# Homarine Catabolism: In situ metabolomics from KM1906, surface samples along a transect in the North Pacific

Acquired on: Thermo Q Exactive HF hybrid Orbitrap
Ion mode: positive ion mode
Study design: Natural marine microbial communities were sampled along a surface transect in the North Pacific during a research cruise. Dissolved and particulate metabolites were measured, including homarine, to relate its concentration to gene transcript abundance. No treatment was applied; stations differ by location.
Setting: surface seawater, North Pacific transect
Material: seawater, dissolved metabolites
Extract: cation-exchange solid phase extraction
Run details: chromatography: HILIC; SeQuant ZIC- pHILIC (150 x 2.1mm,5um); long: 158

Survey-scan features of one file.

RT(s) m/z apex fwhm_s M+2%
1061 92.037 2.4e5 98 -
1064 95.050 2.5e5 26 -
1064 124.087 2.0e5 34 -
1065 75.056 2.8e5 33 -
1067 139.123 1.1e5 191 -
1069 75.056 2.9e5 6 -
1071 98.072 1.8e5 54 -
1071 546.752 1.6e5 15 -
1071 360.906 1.4e5 17 -
1071 497.832 1.1e5 9 -
1072 257.933 6.1e6 13 2
1072 262.888 1.9e6 18 -
1072 274.959 7.1e5 13 -
1072 519.814 4.6e5 11 -
1072 279.915 4.0e5 17 -
1072 325.897 2.2e5 20 -
1073 514.859 6.3e5 11 -
1073 335.910 1.5e5 16 -
1073 307.946 1.4e5 21 -
1073 303.915 1.2e5 15 -
1073 340.866 1.1e5 18 -
1074 284.870 8.4e5 20 -
1074 524.770 2.4e5 13 -
1074 306.852 2.2e5 22 -
1074 541.796 1.1e5 12 -
1084 75.056 2.6e5 7 -
1085 396.916 1.3e5 198 -
1090 75.056 2.8e5 6 -
1091 72.081 2.7e5 140 -
1092 259.148 4.0e5 354 -
1092 112.062 2.4e5 15 -
1093 75.056 2.9e5 13 -
1095 119.069 2.4e5 54 -
1096 100.076 2.3e5 106 -
1097 111.092 1.4e5 308 -
1098 75.100 1.5e5 322 -
1100 95.050 3.1e5 84 -
1101 337.899 3.7e5 13 -
1101 364.837 1.4e5 12 -
1101 354.926 1.0e5 13 -
1102 342.855 1.7e5 12 -
1102 102.092 1.2e5 244 -
1109 123.041 1.9e5 266 -
1110 119.069 2.2e5 13 -
1111 400.888 1.8e5 231 -
1114 75.056 2.7e5 12 -
1122 100.113 9.8e4 141 -
1131 119.069 2.2e5 27 -
1133 75.056 2.7e5 21 -
1142 75.056 2.8e5 11 -
1153 123.041 2.1e5 46 -
1154 98.072 1.8e5 93 -
1155 75.056 2.6e5 8 -
1157 62.061 2.9e5 44 -
1162 100.076 1.8e5 7 -
1164 97.992 3.6e5 271 -
1172 137.984 1.4e5 237 -
1186 100.076 1.9e5 33 -
1199 100.076 1.8e5 10 -
1213 119.069 2.2e5 22 -
1217 75.056 3.0e5 86 -
1221 124.087 1.7e5 18 -
1229 119.069 2.2e5 17 -
1229 72.081 1.6e5 16 -
1237 100.076 1.9e5 38 -
1247 124.087 1.8e5 28 -
1248 119.069 2.3e5 7 -
1254 72.081 1.8e5 21 -
1255 164.067 1.1e5 442 -
1257 64.017 2.2e5 240 -
1257 100.076 2.0e5 21 -
1258 75.056 2.9e5 23 -
1259 62.061 2.9e5 77 -
1264 114.092 4.5e5 977 -
1266 98.072 2.0e5 93 -
1271 97.992 3.3e5 29 -
1273 96.958 9.8e4 215 -
1276 60.045 1.5e5 279 -
1277 100.076 1.8e5 14 -
1282 100.076 1.8e5 7 -
1282 203.956 9.9e4 218 -
1283 119.069 2.3e5 43 -
1284 228.069 6.3e5 537 -
1284 123.041 2.0e5 85 -
1286 231.116 2.5e6 442 -
1286 61.040 4.5e5 362 -
1286 97.992 3.2e5 31 -
1293 113.108 2.9e5 40 -
1296 100.076 1.8e5 10 -
1302 143.040 1.1e5 182 -
1307 100.076 1.9e5 22 -
1311 168.946 2.2e5 90 -
1312 202.922 2.4e5 178 -
1312 144.928 1.8e5 158 -
1312 274.910 9.9e4 37 -
1314 75.056 3.0e5 54 -
1314 162.929 1.8e5 218 -
1315 234.918 2.3e5 48 -
1318 98.072 2.0e7 3 -
1318 112.087 1.0e6 3 -
1318 101.071 1.0e6 3 -
1318 99.056 6.3e5 3 -
1318 81.045 4.7e5 3 -
1318 140.082 1.8e5 4 -
1318 153.077 1.8e5 4 -
1318 210.058 1.5e5 360 -
1318 95.061 1.4e5 4 -
1318 96.056 1.2e5 4 -
1318 84.045 1.2e5 6 -
